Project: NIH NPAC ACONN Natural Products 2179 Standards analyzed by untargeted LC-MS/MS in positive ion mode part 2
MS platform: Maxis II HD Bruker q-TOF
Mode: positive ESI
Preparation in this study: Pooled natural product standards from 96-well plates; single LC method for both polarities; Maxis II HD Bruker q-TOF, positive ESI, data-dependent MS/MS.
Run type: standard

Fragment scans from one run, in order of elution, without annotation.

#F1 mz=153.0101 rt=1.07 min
Mass                relative abundance
---------------------------------------
72.936              21
76.964              8
78.996              62
90.949              16
97.008              100
101.014             55
104.996             13
108.991             29
109.012             27
110.020             29
118.017             7
120.993             8
122.968             10
123.011             9
140.979             18
141.016             30
141.987             9
142.997             18

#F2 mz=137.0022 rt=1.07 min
Mass                relative abundance
---------------------------------------
77.986              30
86.005              36
86.992              52
87.929              10
87.992              14
88.994              13
90.908              7
95.009              80
95.998              100
96.995              13
99.976              14
104.014             35
109.024             7
109.984             7
116.006             23
118.993             6
120.960             7
125.010             7

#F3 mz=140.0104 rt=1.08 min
Mass                relative abundance
---------------------------------------
90.985              16
92.982              19
96.988              48
97.008              83
99.002              81
109.008             29
110.005             25
111.998             23
117.012             47
118.019             16
122.940             16
122.999             24
124.965             100
125.006             21
125.969             14
127.951             13
140.012             18

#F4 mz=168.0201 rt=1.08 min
Mass                relative abundance
---------------------------------------
72.936              9
86.995              9
88.010              14
90.947              12
99.015              9
100.002             18
101.003             56
101.999             35
108.017             100
109.009             28
110.009             40
110.996             16
119.017             8
120.979             9
134.914             8
138.020             56
138.989             8
155.026             19

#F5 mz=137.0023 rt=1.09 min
Mass                relative abundance
---------------------------------------
77.987              23
86.000              31
86.992              90
87.994              7
90.900              4
95.008              100
95.967              4
95.999              55
97.003              12
99.003              15
101.999             6
104.014             57
105.014             5
107.004             4
108.009             5
109.009             6
116.005             18
125.014             10

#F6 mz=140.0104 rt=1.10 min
Mass                relative abundance
---------------------------------------
79.000              34
80.993              15
97.008              100
99.003              91
101.993             18
108.968             10
111.989             10
118.995             17
119.012             21
122.987             12
124.967             71
125.973             25
127.005             20
127.946             14

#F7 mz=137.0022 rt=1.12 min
Mass                relative abundance
---------------------------------------
69.991              5
70.998              6
77.000              6
77.988              67
80.014              4
86.002              40
86.993              68
87.017              5
87.995              6
90.947              4
95.009              99
95.999              100
97.004              8
104.014             33
116.004             12
117.070             5
118.993             5
120.003             7

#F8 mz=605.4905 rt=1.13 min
Mass                relative abundance
---------------------------------------
137.922             11
150.959             7
152.948             62
153.946             7
155.934             18
170.958             100
171.958             8
172.957             9
174.952             6
188.965             14
247.934             16
321.936             14
536.476             8
545.491             82
545.994             22
546.497             7
565.962             13
575.500             15

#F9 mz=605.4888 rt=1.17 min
Mass                relative abundance
---------------------------------------
137.923             10
150.950             7
152.948             69
155.934             28
170.957             92
173.945             8
188.967             22
236.959             6
265.941             7
430.935             6
488.479             10
545.491             100
545.999             22
546.485             10
565.974             9
566.458             6
575.489             18
576.001             7

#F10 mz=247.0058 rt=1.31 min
Mass                relative abundance
---------------------------------------
79.017              8
90.904              12
99.001              7
108.913             8
125.002             24
140.996             20
143.011             64
143.985             19
153.893             40
159.006             100
166.996             6
168.919             46
168.994             45
171.903             26
186.928             65
187.000             61
189.915             7
204.939             9

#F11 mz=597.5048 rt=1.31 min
Mass                relative abundance
---------------------------------------
154.983             14
155.934             10
170.953             13
172.991             9
247.930             9
312.962             9
362.925             10
413.934             9
442.481             11
442.975             9
472.488             8
519.495             38
528.501             100
528.996             25
529.977             9
537.508             23
537.605             9
565.959             10

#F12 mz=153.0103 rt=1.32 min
Mass                relative abundance
---------------------------------------
78.997              18
90.952              9
91.988              10
97.008              100
101.013             14
104.995             20
106.974             17
109.012             20
118.014             20
122.969             10
123.009             32
124.982             9
132.012             7
139.002             18
140.981             32
141.014             22
141.985             10
143.000             8

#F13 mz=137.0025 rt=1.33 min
Mass                relative abundance
---------------------------------------
77.988              59
78.978              11
86.002              60
86.022              9
86.991              55
88.000              11
95.008              100
95.998              68
100.983             8
102.868             7
104.013             80
106.066             7
107.992             10
109.987             17
116.007             26
116.997             9
118.992             7
125.012             11

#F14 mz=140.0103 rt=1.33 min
Mass                relative abundance
---------------------------------------
80.993              24
86.002              13
87.992              15
88.992              18
97.008              100
97.995              13
99.004              36
101.994             34
106.954             11
109.941             10
110.011             18
118.009             15
119.012             27
120.026             13
121.995             13
124.965             22
125.005             14
125.973             19

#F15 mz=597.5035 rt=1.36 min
Mass                relative abundance
---------------------------------------
95.012              10
136.974             10
154.983             14
175.994             5
245.936             10
247.938             6
451.494             15
487.840             6
519.487             14
519.989             14
528.498             100
528.994             19
532.094             5
537.509             10
538.014             7
545.486             11
545.949             6
565.966             16

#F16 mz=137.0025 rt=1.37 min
Mass                relative abundance
---------------------------------------
76.995              11
77.986              10
78.011              9
82.016              8
82.117              5
86.003              29
86.993              87
95.009              100
95.999              78
97.012              5
102.953             8
104.014             61
104.959             7
107.990             10
116.007             15
116.996             6
120.964             8
125.008             14

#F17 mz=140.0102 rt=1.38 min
Mass                relative abundance
---------------------------------------
78.998              10
79.024              12
80.989              25
90.989              11
97.006              100
98.971              17
99.007              21
101.995             16
110.011             21
116.965             10
118.018             18
123.009             10
124.965             34
125.972             14

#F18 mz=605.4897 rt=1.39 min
Mass                relative abundance
---------------------------------------
123.991             9
137.923             17
152.949             49
155.932             14
168.960             10
170.958             100
171.961             9
172.961             10
173.941             14
188.968             22
247.933             12
249.905             7
489.479             8
545.488             94
545.989             22
546.490             9
566.481             13
575.490             12

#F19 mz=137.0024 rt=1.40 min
Mass                relative abundance
---------------------------------------
72.991              4
77.988              7
86.003              11
86.097              3
86.963              9
86.993              56
87.996              5
93.072              4
94.923              3
95.010              100
96.000              45
97.003              6
104.012             8
107.011             4
115.016             4
116.005             14
117.004             6
118.946             5

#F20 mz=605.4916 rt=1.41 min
Mass                relative abundance
---------------------------------------
123.992             9
137.923             14
150.953             8
152.948             66
155.935             16
168.965             18
170.957             100
172.952             10
188.966             25
247.936             8
321.923             8
545.492             57
545.993             17
546.481             10
565.964             17
566.490             11
575.491             12
575.990             10

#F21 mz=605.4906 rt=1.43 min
Mass                relative abundance
---------------------------------------
137.924             14
152.947             61
155.933             30
168.961             7
170.957             100
171.957             10
173.944             9
188.967             16
247.935             10
321.928             10
431.948             8
545.489             91
545.990             25
546.494             11
565.963             15
566.483             14
574.491             7
575.495             25

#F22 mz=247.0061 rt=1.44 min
Mass                relative abundance
---------------------------------------
90.905              18
97.003              10
108.915             13
109.978             7
125.001             42
126.926             7
140.996             16
143.012             47
143.984             18
153.895             25
159.007             100
161.011             7
168.917             30
168.991             35
171.904             42
186.929             47
187.002             59
189.916             7

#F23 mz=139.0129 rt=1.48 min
Mass                relative abundance
---------------------------------------
78.995              34
79.019              9
88.990              34
95.997              6
97.007              100
101.994             6
102.970             3
105.995             5
106.992             3
108.971             3
111.028             5
115.011             5
118.019             25
120.025             4
120.990             8
122.973             12
124.985             7
127.973             4

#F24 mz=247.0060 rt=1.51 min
Mass                relative abundance
---------------------------------------
90.903              13
99.001              9
108.920             9
125.000             22
125.970             14
126.926             11
140.997             39
143.012             53
143.983             43
153.893             40
159.006             100
160.005             11
168.919             44
168.991             51
171.904             39
186.928             80
187.001             85
189.912             22

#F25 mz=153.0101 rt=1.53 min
Mass                relative abundance
---------------------------------------
78.994              24
90.979              10
95.032              11
97.007              100
100.941             14
100.995             10
101.013             45
104.995             22
106.972             19
109.009             18
110.021             50
123.008             31
123.980             12
140.976             8
141.017             29
141.990             19
142.997             10
143.995             11

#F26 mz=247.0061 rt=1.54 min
Mass                relative abundance
---------------------------------------
90.901              9
91.882              3
97.006              8
125.001             11
140.998             25
143.011             44
143.984             54
153.894             23
159.007             100
160.012             3
168.917             26
168.993             50
171.905             38
171.976             7
186.929             38
187.002             58
188.011             4
189.917             13

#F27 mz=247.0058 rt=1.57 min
Mass                relative abundance
---------------------------------------
90.904              29
108.915             12
109.984             9
125.000             23
125.971             10
140.995             17
143.013             42
143.986             42
153.894             53
159.008             100
168.917             36
168.987             19
171.906             50
186.928             76
187.002             78
189.916             28
204.942             14
209.943             9

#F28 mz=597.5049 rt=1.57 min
Mass                relative abundance
---------------------------------------
136.976             12
152.949             6
170.959             16
265.946             8
321.928             11
342.859             15
395.481             11
442.487             9
452.506             6
481.509             9
489.482             12
519.494             27
519.984             15
528.500             100
528.996             33
537.502             16
545.965             17
566.006             8

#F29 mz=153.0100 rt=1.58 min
Mass                relative abundance
---------------------------------------
74.922              5
78.997              31
89.971              5
90.947              12
92.945              7
97.007              100
104.993             7
108.989             14
109.012             21
110.020             28
115.016             5
116.999             7
118.018             13
122.972             6
123.006             20
139.004             10
140.980             34
141.015             56

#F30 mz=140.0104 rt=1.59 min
Mass                relative abundance
---------------------------------------
78.996              69
80.993              30
88.991              22
90.943              16
96.969              20
97.007              100
99.003              64
104.959             20
106.943             20
114.058             24
122.969             19
122.991             12
124.967             44
125.973             39
132.967             14

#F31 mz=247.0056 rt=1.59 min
Mass                relative abundance
---------------------------------------
90.901              13
108.915             9
124.876             6
125.003             22
125.985             6
127.987             9
140.997             21
143.013             55
143.984             47
153.891             10
159.007             100
168.918             29
168.992             34
171.906             48
186.928             40
187.003             40
189.005             6
189.915             13

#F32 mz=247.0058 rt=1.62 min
Mass                relative abundance
---------------------------------------
90.904              11
96.998              4
108.912             7
125.002             33
125.971             6
140.996             10
143.013             65
143.982             36
153.891             17
153.945             4
159.007             100
160.004             6
168.920             12
168.992             47
171.903             34
186.929             60
187.003             51
189.916             11

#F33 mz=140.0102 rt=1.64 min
Mass                relative abundance
---------------------------------------
76.873              10
78.996              18
79.011              14
88.992              28
97.007              100
99.002              36
106.957             26
108.998             5
110.010             15
110.984             8
116.997             8
120.995             20
122.985             12
124.966             23

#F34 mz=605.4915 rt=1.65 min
Mass                relative abundance
---------------------------------------
137.925             14
152.947             46
153.943             10
155.936             22
168.961             7
170.958             92
171.959             9
173.941             11
188.968             24
247.931             18
536.488             12
545.490             100
545.998             25
565.962             15
566.483             8
566.956             9
575.490             17
575.999             11

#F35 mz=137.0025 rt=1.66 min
Mass                relative abundance
---------------------------------------
71.005              3
76.999              6
77.989              25
78.996              9
86.000              15
86.992              61
88.033              3
88.055              5
95.008              100
95.999              71
102.952             6
104.016             34
105.006             5
108.010             4
108.114             2
116.003             8
118.001             4
120.963             7

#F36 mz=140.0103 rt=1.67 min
Mass                relative abundance
---------------------------------------
79.988              20
88.992              23
90.996              26
91.973              16
93.989              15
95.009              20
97.007              64
99.004              100
104.994             22
110.013             20
116.964             31
119.014             23
124.964             26
125.002             55
135.029             25
137.943             10

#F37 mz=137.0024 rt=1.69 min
Mass                relative abundance
---------------------------------------
72.931              5
77.968              3
77.989              31
78.988              8
86.002              13
86.993              100
87.996              5
90.997              5
95.009              52
95.073              4
95.998              50
97.003              15
97.996              3
104.015             54
105.004             3
109.988             4
116.010             5
125.011             7

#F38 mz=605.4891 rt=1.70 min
Mass                relative abundance
---------------------------------------
137.921             11
150.950             9
152.947             50
155.935             24
156.938             6
170.957             100
188.968             19
247.934             17
321.933             12
489.473             9
545.486             84
545.924             8
545.986             24
546.483             9
565.961             7
566.479             7
575.495             12
575.996             7

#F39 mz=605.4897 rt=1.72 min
Mass                relative abundance
---------------------------------------
137.921             11
150.950             8
152.947             73
155.935             27
170.957             100
172.950             5
188.970             13
234.966             6
247.935             6
266.923             6
489.474             7
545.007             6
545.490             82
545.984             30
546.492             6
565.965             11
575.486             11
576.492             6

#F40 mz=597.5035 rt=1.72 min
Mass                relative abundance
---------------------------------------
95.006              6
104.973             7
136.979             8
154.987             6
168.979             6
170.959             7
341.932             5
424.447             5
431.951             7
451.472             5
453.935             5
498.501             9
519.489             19
519.989             10
528.498             100
528.722             8
529.000             24
538.006             14

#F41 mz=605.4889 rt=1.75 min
Mass                relative abundance
---------------------------------------
137.927             15
150.952             8
152.949             37
154.947             8
155.935             12
168.963             8
170.958             100
188.970             17
247.937             8
265.945             8
341.942             7
536.484             8
545.488             63
545.988             21
546.483             7
565.969             7
566.487             8
575.485             10

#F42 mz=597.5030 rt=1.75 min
Mass                relative abundance
---------------------------------------
95.010              12
136.976             14
170.953             7
172.994             19
341.940             6
384.844             8
453.946             9
472.506             10
481.491             9
498.502             8
507.502             12
518.921             8
519.343             8
519.481             25
528.498             100
528.993             18
537.503             26
545.989             10

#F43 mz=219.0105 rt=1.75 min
Mass                relative abundance
---------------------------------------
99.004              6
117.012             3
121.075             3
125.972             7
134.958             4
140.996             23
142.992             3
143.983             36
144.107             3
145.977             4
153.931             3
158.952             4
159.007             100
160.005             2
168.947             3
176.981             3
200.998             2
219.011             17

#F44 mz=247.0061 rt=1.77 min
Mass                relative abundance
---------------------------------------
90.902              19
108.914             8
109.977             8
124.998             13
126.926             14
140.996             32
143.012             60
143.983             54
153.894             34
159.007             100
168.918             67
168.990             69
171.903             37
173.900             12
186.928             83
187.001             62
189.916             28
204.940             15

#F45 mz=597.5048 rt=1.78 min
Mass                relative abundance
---------------------------------------
136.974             16
154.987             17
172.998             10
185.947             8
319.931             6
395.488             9
451.496             10
453.952             7
498.500             8
519.489             26
520.002             10
528.499             100
528.992             17
529.985             7
540.018             8
545.496             15
565.967             13
566.964             7

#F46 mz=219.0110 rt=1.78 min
Mass                relative abundance
---------------------------------------
78.997              4
89.941              3
97.008              7
107.964             5
109.002             5
122.985             6
125.971             17
133.033             9
140.996             18
143.983             65
145.980             7
150.001             3
157.008             8
158.954             12
159.008             100
160.014             5
200.999             6
219.010             22

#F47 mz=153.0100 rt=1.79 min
Mass                relative abundance
---------------------------------------
78.996              25
79.025              7
88.993              23
90.976              13
97.008              100
101.009             16
104.994             15
106.974             16
109.009             7
110.017             18
118.016             19
123.008             32
125.002             15
139.000             19
140.977             16
141.015             50
141.985             11
150.968             13

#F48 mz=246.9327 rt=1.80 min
Mass                relative abundance
---------------------------------------
90.903              20
99.003              13
108.912             13
125.001             39
126.922             7
140.996             21
143.012             46
143.983             41
153.893             17
159.006             100
168.918             37
168.990             28
171.905             62
171.979             7
186.928             75
187.001             90
189.911             16
204.939             15

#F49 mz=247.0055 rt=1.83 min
Mass                relative abundance
---------------------------------------
80.987              8
90.904              15
108.913             5
125.002             22
125.976             5
126.925             4
140.996             9
143.012             36
143.982             24
153.894             23
159.007             100
168.917             33
168.991             17
171.904             27
177.017             6
186.929             39
187.001             50
189.906             8

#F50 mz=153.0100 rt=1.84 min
Mass                relative abundance
---------------------------------------
78.995              38
88.993              9
90.981              13
96.986              7
97.008              100
104.960             9
104.993             18
114.994             8
116.023             7
118.018             10
122.969             8
123.009             18
125.958             8
132.009             11
139.000             12
140.983             28
141.017             62
141.988             33

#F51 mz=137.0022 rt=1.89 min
Mass                relative abundance
---------------------------------------
74.015              4
76.997              7
77.988              61
81.994              4
86.002              19
86.926              4
86.992              100
87.930              8
87.992              13
95.009              93
95.999              69
97.003              4
98.993              4
100.946             4
104.014             74
104.951             4
116.006             13
125.011             12

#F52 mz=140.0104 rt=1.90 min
Mass                relative abundance
---------------------------------------
78.996              48
79.022              18
80.993              37
88.995              20
94.977              18
97.008              100
99.003              39
101.989             16
106.973             7
109.993             19
117.012             9
118.936             15
118.997             13
119.012             32
124.964             26
125.963             9
126.951             20
140.010             16

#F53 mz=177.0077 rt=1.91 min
Mass                relative abundance
---------------------------------------
77.988              8
86.003              30
86.995              9
87.997              6
91.055              6
95.009              100
96.007              38
97.004              6
104.014             53
107.002             6
108.993             7
116.006             26
117.003             11
118.000             10
125.010             8
126.009             12
146.011             6
147.007             13

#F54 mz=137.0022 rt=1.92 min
Mass                relative abundance
---------------------------------------
71.007              9
76.997              6
77.989              32
81.112              6
81.986              4
86.002              21
86.994              100
87.933              6
88.001              8
92.951              5
95.009              93
95.998              60
97.005              7
104.015             56
107.991             8
116.006             18
116.992             9
120.964             6

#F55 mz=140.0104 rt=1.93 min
Mass                relative abundance
---------------------------------------
78.996              83
80.991              24
89.994              22
91.995              19
97.009              100
98.976              18
99.003              76
100.006             25
101.991             16
110.992             29
117.014             32
122.983             19
124.954             46
125.960             15
125.977             38
127.959             26
127.991             17
129.962             15

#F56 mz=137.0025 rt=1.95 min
Mass                relative abundance
---------------------------------------
77.987              32
86.004              39
86.992              74
87.056              4
87.931              4
88.004              10
94.982              4
95.009              92
96.000              100
97.001              12
100.984             10
104.014             47
108.961             4
109.006             5
116.006             9
118.942             4
120.001             4
125.009             5

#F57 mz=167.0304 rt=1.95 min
Mass                relative abundance
---------------------------------------
72.938              23
77.010              21
79.021              42
86.017              37
90.947              21
95.010              22
97.006              36
100.000             80
100.986             35
101.996             22
102.999             22
108.018             33
109.008             100
111.006             48
123.991             38
134.920             32
138.019             46
157.013             32

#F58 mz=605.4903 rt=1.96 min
Mass                relative abundance
---------------------------------------
150.955             8
152.946             61
155.938             13
170.959             100
172.949             9
188.968             24
209.018             7
247.932             11
330.065             6
339.941             8
340.923             9
489.477             12
545.488             86
545.987             32
546.513             9
565.934             7
565.966             7
566.493             19

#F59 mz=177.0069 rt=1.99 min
Mass                relative abundance
---------------------------------------
76.998              9
77.986              7
86.003              44
86.995              20
87.996              7
95.009              100
96.007              26
97.001              11
104.013             54
105.014             15
106.999             5
107.992             5
116.006             21
117.003             17
125.012             10
126.007             8
146.006             6
147.005             8

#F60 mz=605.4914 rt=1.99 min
Mass                relative abundance
---------------------------------------
144.998             8
150.953             15
152.947             54
170.957             100
172.958             22
173.949             9
185.948             10
188.967             19
489.489             11
536.487             21
545.493             81
545.987             35
546.487             16
565.964             9
566.975             14
575.495             28
575.992             10
576.487             8

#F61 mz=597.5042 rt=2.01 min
Mass                relative abundance
---------------------------------------
95.009              8
154.986             13
172.997             16
259.078             9
259.098             9
368.050             19
413.948             15
451.502             16
472.477             9
507.505             15
519.459             24
519.998             20
528.502             100
528.999             27
529.503             9
537.513             23
545.964             8
565.960             11

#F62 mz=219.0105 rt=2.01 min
Mass                relative abundance
---------------------------------------
80.994              4
96.996              6
122.986             8
125.954             4
134.953             6
140.999             10
143.906             6
143.931             6
143.984             49
145.979             9
147.028             4
147.065             8
156.065             6
158.953             17
159.008             100
168.947             4
201.002             7
219.010             13

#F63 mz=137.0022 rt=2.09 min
Mass                relative abundance
---------------------------------------
77.988              21
79.019              5
80.016              4
86.003              36
86.993              51
87.929              9
87.982              5
93.069              6
95.010              100
95.999              63
99.003              3
103.970             4
104.015             36
108.011             8
116.006             26
120.964             4
124.934             3
125.014             11

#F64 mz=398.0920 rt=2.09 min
Mass                relative abundance
---------------------------------------
94.039              7
95.050              11
121.012             12
121.029             22
166.099             5
189.022             100
190.027             12
219.082             10
261.109             5
275.982             6
277.084             6
279.114             7
293.114             6
294.072             6
297.942             5
309.048             60
310.043             7
398.088             6

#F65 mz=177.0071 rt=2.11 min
Mass                relative abundance
---------------------------------------
77.987              6
86.004              27
86.994              19
87.997              8
91.052              4
95.009              100
96.006              37
97.003              11
104.014             59
105.013             9
107.996             4
108.994             13
116.006             26
117.003             15
117.997             7
125.010             10
126.009             8
147.007             7

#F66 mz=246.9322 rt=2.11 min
Mass                relative abundance
---------------------------------------
90.903              38
108.913             7
125.001             21
125.977             6
133.022             3
140.997             15
142.978             4
143.013             43
143.984             35
150.954             3
153.894             23
159.008             100
168.918             21
168.992             31
171.904             37
186.930             55
187.002             40
189.915             14

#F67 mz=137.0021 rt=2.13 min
Mass                relative abundance
---------------------------------------
77.986              23
86.003              35
86.992              83
94.983              5
95.009              100
95.126              5
95.998              82
96.022              4
100.936             4
104.015             60
105.001             4
108.008             5
108.958             5
116.005             14
116.994             5
118.947             6
120.120             5
120.962             6

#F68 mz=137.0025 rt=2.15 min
Mass                relative abundance
---------------------------------------
76.933              3
77.914              4
77.988              21
78.993              5
86.002              12
86.992              50
87.998              15
88.936              3
94.950              3
95.009              100
95.968              3
95.999              52
97.006              6
98.967              2
104.013             43
108.008             4
116.007             7
125.011             6

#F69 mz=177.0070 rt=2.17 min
Mass                relative abundance
---------------------------------------
76.996              6
86.003              33
86.998              11
88.000              5
95.009              100
96.003              31
97.005              6
104.014             42
105.012             17
106.013             5
107.001             6
116.005             18
117.005             19
118.000             6
118.996             5
125.013             15
126.009             8
147.005             5

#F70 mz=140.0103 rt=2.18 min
Mass                relative abundance
---------------------------------------
79.017              23
80.992              45
88.992              28
90.989              21
91.959              11
92.982              16
96.897              17
97.006              95
99.003              100
115.020             12
116.972             16
117.017             11
119.012             17
122.971             19
122.987             20
124.966             29
126.975             11
134.964             11

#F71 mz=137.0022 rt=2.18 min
Mass                relative abundance
---------------------------------------
77.002              9
77.987              22
78.982              4
86.002              34
86.970              6
86.992              83
87.926              7
95.009              100
95.998              76
97.005              11
102.952             5
104.015             36
107.992             6
108.010             17
116.006             14
116.909             4
116.994             4
119.001             5

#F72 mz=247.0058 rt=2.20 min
Mass                relative abundance
---------------------------------------
90.904              9
98.999              6
108.912             11
118.911             6
125.002             20
140.996             16
142.976             6
143.013             54
143.984             30
153.894             19
159.007             100
168.918             30
168.992             39
171.905             52
186.927             62
187.002             65
189.005             6
189.916             29

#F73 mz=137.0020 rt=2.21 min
Mass                relative abundance
---------------------------------------
70.984              6
74.010              4
74.972              4
77.988              33
78.992              3
83.093              3
86.003              42
86.992              68
87.995              6
95.009              91
95.999              100
96.062              3
97.002              5
99.003              3
104.014             44
107.000             9
116.006             35
118.948             3

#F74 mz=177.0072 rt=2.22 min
Mass                relative abundance
---------------------------------------
76.998              6
77.987              5
86.004              32
86.994              12
87.995              10
95.009              100
96.006              30
97.004              12
104.015             47
105.011             15
109.989             7
116.005             23
117.004             14
118.001             10
125.011             9
126.010             8
146.007             7
147.008             9
